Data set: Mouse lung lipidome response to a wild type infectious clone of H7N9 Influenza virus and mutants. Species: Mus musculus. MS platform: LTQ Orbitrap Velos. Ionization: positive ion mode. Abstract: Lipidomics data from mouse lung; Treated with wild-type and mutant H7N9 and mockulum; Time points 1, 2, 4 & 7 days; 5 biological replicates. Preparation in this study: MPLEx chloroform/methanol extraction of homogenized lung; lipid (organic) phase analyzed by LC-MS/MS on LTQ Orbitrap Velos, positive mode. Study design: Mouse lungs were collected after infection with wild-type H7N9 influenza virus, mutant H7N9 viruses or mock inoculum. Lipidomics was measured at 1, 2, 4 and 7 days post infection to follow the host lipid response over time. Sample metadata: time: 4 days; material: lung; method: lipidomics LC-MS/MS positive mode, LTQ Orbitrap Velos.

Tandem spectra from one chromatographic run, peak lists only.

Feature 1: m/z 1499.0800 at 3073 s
1440.2714[27]
1133.0629[59]
1132.1318[31]
767.7032[95]
766.6822[100]
765.8171[38]
749.7004[29]
748.7693[25]
733.6755[86]
732.7509[62]

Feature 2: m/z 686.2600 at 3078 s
562.4832[15]
476.7887[5]
361.0267[10]
355.0655[5]
341.0162[5]
225.0424[5]
184.0734[100]
146.8237[5]
119.0537[5]
118.0501[42]

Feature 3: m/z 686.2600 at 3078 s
669.3214[13]
668.4406[17]
609.1381[100]
562.5363[42]
431.0965[59]
430.1133[19]
429.1884[30]
371.1462[16]
355.0875[35]
184.0027[19]

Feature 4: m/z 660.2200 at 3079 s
313.0952[8]
311.0988[3]
241.0720[13]
240.0773[20]
239.0759[100]
238.0798[51]
237.0793[94]
184.0731[4]
165.0568[4]
163.0606[8]

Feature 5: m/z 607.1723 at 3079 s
385.1226[90]
311.0926[75]
281.0212[4]
266.2608[6]
265.2995[5]
237.0386[100]
207.0136[5]
183.9896[5]
163.0351[83]
133.0288[10]

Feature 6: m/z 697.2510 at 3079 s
590.4389[6]
551.4960[8]
492.9143[6]
438.6601[6]
406.3705[7]
185.0769[12]
184.0732[100]
147.9848[10]
146.9817[83]
124.9986[7]

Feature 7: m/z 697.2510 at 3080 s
679.5678[7]
638.5001[4]
573.5270[100]
572.5557[32]
571.5372[13]
551.6055[3]
184.0477[3]

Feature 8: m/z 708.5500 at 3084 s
186.0775[12]
185.0768[26]
184.0732[100]
124.9998[4]

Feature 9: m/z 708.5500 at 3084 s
690.4884[3]
186.0117[16]
185.0230[33]
184.0386[100]

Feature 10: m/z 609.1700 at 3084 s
311.0980[15]
239.0763[19]
238.0797[17]
237.0792[40]
225.0426[15]
184.0733[81]
181.0710[23]
165.0571[20]
163.0605[100]
149.0449[23]

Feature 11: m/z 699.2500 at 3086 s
690.3701[39]
682.5103[35]
681.5114[100]
663.5490[41]
640.2182[85]
558.5952[29]
512.5747[37]
481.2885[33]
363.4037[28]
184.0611[66]

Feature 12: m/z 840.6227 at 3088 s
822.6088[3]
782.6492[19]
699.6793[17]
655.6229[100]

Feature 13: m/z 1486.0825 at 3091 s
754.5311[4]
695.4644[12]
571.4692[73]
549.4869[56]
439.2200[8]
198.0884[8]
184.0731[34]
146.9818[100]
124.9999[4]
95.0857[4]

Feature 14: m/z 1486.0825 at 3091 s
754.5483[100]
746.6111[9]
695.4762[17]
571.4988[16]

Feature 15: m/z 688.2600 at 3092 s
628.5043[9]
564.4979[13]
547.4702[4]
504.5161[10]
331.2362[4]
310.2699[6]
308.2588[4]
185.0751[5]
184.0732[100]
104.1070[11]

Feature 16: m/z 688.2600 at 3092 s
671.4114[10]
670.5140[12]
629.5137[31]
628.5460[49]
611.1796[24]
564.5571[100]
547.6044[10]
433.1698[9]
431.2148[8]
184.0337[18]

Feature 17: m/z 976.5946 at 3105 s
958.7069[100]
940.5654[24]
918.0752[69]
835.6945[33]
804.2235[25]
793.8549[32]
720.4325[24]
705.5426[40]
673.5922[26]
605.6260[47]

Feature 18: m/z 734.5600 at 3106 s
186.0220[11]
185.0496[27]
184.0589[100]

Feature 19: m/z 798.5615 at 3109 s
781.7188[6]
780.6489[100]
739.5829[49]
738.5797[25]
615.6207[10]
614.5981[8]
613.6094[8]
478.4417[8]
414.2890[8]
184.0176[91]

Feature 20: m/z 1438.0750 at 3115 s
1380.0818[11]
916.7208[14]
747.6591[14]
746.6395[13]
733.6122[87]
732.6279[100]
721.6755[10]
720.6758[15]
707.5991[84]
706.5634[90]

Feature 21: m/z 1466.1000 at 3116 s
1407.1073[7]
917.6915[5]
916.6575[6]
748.6023[9]
747.6407[15]
746.5958[9]
734.5951[58]
733.5970[100]
732.6094[59]

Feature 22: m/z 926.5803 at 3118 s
908.7067[100]
894.7134[17]
823.6947[13]
799.6931[16]
796.7264[21]
768.5178[25]
726.5514[16]
628.4940[13]
611.6899[19]
526.5345[26]

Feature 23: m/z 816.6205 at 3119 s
798.6625[14]
758.6431[27]
757.6029[5]
756.6079[4]
675.5802[100]
631.5983[35]
630.6257[4]
184.0184[17]

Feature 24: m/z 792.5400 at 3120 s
651.5544[100]
650.6439[26]
649.5981[8]
183.9983[14]

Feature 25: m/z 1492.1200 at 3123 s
1433.2147[8]
774.6226[8]
773.5955[12]
760.5983[56]
759.6099[100]
758.6299[60]
747.5947[14]
734.5927[45]
733.5966[90]
732.6071[54]

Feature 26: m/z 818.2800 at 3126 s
755.2133[30]
741.1339[61]
677.6411[19]
676.6302[23]
503.1060[100]
445.1339[30]
429.1008[48]
371.0919[25]
355.0645[24]
281.0610[34]

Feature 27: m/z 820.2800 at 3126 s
761.6000[58]
757.1646[49]
743.2039[92]
505.1382[100]
504.1917[48]
503.1682[30]
431.1395[38]
430.2141[24]
429.1419[31]
281.0128[31]

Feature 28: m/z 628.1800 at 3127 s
357.0677[3]
239.0757[44]
238.0796[28]
237.0792[100]

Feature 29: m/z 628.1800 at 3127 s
611.1686[6]
610.4219[6]
579.2677[5]
341.3265[12]
313.1763[14]
312.1204[6]
311.0908[15]
239.0574[55]
238.0459[39]
237.0862[100]

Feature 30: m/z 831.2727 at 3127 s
648.5040[8]
647.4997[17]
625.5176[6]
339.2887[3]
185.0772[4]
184.0732[100]
146.9817[62]
124.9999[5]
95.0858[4]

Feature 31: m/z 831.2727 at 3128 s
813.5844[5]
812.6150[7]
772.5359[52]
771.5347[100]
770.5518[4]
648.6349[9]
647.5616[16]
183.9556[5]

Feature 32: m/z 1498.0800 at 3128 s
1480.1545[20]
1468.3422[16]
1131.4399[23]
780.5626[31]
766.7288[100]
765.7502[16]
750.8722[16]
740.7559[17]
733.6942[15]
732.6240[64]

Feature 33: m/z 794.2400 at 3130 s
759.2574[40]
745.1711[100]
744.3195[19]
507.0933[34]
506.0756[24]
505.0948[33]
447.2023[13]
431.0375[14]
357.1150[12]
282.9927[12]

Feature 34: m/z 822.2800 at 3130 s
804.6884[40]
763.5623[50]
762.5775[100]
759.3677[35]
745.1479[97]
507.1624[56]
506.2063[35]
505.1678[60]
431.1643[36]
184.0828[32]

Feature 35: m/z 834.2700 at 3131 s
816.6863[10]
815.6980[5]
775.6243[5]
774.5878[13]
649.5179[19]
627.5981[5]
446.3184[7]
389.2886[7]
184.9641[14]
184.0128[100]

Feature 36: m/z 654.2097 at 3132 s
637.5261[17]
636.5421[46]
635.5657[66]
609.3661[34]
608.2712[38]
595.5140[19]
594.4445[23]
387.2803[15]
237.0604[25]
184.0025[100]

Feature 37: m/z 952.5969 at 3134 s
937.3239[31]
934.7377[100]
893.7046[15]
892.5494[52]
838.5759[18]
837.7875[16]
752.4331[16]
692.6337[21]
354.0526[18]
353.0793[50]

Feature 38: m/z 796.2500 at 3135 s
737.4586[5]
613.4801[22]
198.0891[7]
185.0762[5]
184.0732[100]
162.9556[11]

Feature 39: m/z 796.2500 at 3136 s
761.2158[19]
747.2399[42]
746.2544[6]
737.5747[100]
736.6809[7]
509.1465[8]
508.1975[7]
507.1748[12]
433.1487[6]
184.0284[10]

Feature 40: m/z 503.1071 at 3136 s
359.0290[11]
344.9765[45]
326.9660[14]
299.0620[68]
281.0513[56]
239.0945[8]
221.0842[17]
167.0555[23]
149.0449[100]
147.0657[10]

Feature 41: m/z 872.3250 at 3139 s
854.6359[72]
828.6752[16]
813.5089[23]
812.5979[95]
811.5123[100]
794.6965[15]
687.6826[64]
548.6981[15]
502.3414[21]
184.0682[50]

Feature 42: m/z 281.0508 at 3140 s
265.0354[15]
263.2665[100]
253.1962[11]
245.2705[45]
235.2113[22]
221.1642[12]
217.1065[9]
204.9935[9]
197.1417[9]
150.9701[10]

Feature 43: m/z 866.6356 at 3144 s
848.7482[35]
808.6206[29]
807.5891[15]
806.6322[11]
781.6310[23]
725.6722[20]
681.6277[100]
655.7385[5]
653.5575[5]
650.4990[8]

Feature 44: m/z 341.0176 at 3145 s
341.0177[51]
324.9867[100]
91.0575[5]

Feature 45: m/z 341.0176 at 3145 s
326.0542[7]
324.9799[100]
323.3345[18]
322.3178[9]
299.2604[4]
295.2043[6]
281.1987[14]
267.1289[3]

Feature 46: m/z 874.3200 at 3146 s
808.6420[4]
648.8235[4]
502.3281[32]
478.3292[26]
300.0140[100]
289.3169[5]
185.0766[6]
184.0733[79]
131.8293[4]
100.1122[14]

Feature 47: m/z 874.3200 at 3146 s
856.7699[31]
855.9233[23]
814.5712[47]
689.7428[35]
618.3311[16]
558.2900[87]
534.2903[19]
502.3453[100]
478.4182[90]
300.0110[64]

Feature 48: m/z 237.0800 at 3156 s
237.0796[71]
195.0361[100]
134.9788[10]
116.9682[84]

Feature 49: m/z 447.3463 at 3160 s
431.1829[4]
307.1539[30]
289.0646[100]
149.0546[5]
141.0601[64]
99.1025[14]

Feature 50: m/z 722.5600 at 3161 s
598.4888[4]
186.0775[10]
185.0769[24]
184.0732[100]
146.9818[7]

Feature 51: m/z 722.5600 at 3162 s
704.5057[3]
598.5366[36]
364.2714[5]
362.2612[9]
186.0175[14]
184.9960[30]
184.0218[100]

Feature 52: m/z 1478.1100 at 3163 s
1419.1434[6]
941.6998[6]
903.6772[6]
772.6238[17]
758.6300[100]
734.6400[15]
720.5975[91]

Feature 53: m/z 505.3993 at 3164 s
488.9988[20]
488.3067[40]
487.4073[100]
469.3849[24]
460.4104[49]
442.3413[21]
417.1654[20]
283.0385[32]
281.0760[33]
184.0585[26]

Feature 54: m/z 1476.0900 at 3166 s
942.7290[45]
941.7380[65]
758.7936[100]
756.7090[53]
754.8206[19]
744.8036[18]
743.6952[12]
732.7662[15]
718.7195[44]
717.6245[40]

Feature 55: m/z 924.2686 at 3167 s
906.7008[5]
889.1570[100]
887.3027[4]
864.7461[3]
582.5082[4]
429.1132[38]
371.1647[10]
355.0525[22]
340.9194[7]
281.0486[5]

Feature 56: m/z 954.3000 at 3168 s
935.9202[26]
891.2936[78]
447.1718[38]
431.1208[82]
430.1864[70]
429.1425[100]
371.1279[30]
357.0886[43]
355.1111[60]
343.1415[40]

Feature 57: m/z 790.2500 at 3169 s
772.5820[4]
746.5317[9]
741.2175[5]
649.5818[100]
648.6622[10]
605.6041[31]
503.0995[7]
184.0171[6]

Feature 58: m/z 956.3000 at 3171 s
893.1852[100]
892.2793[21]
433.1482[44]
432.1495[28]
431.1575[73]
430.1633[47]
429.1780[36]
373.1517[32]
357.2005[27]
343.0553[31]

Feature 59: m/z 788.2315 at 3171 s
647.4997[10]
339.2897[3]
186.0777[10]
185.0767[12]
184.0732[100]
164.0082[14]
124.9997[6]
120.9662[18]

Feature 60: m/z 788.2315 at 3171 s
770.6660[6]
745.5071[100]
665.5933[7]
647.5339[85]
646.5990[6]
603.5784[25]
445.1723[9]
371.0402[14]
355.0301[10]
184.0058[27]
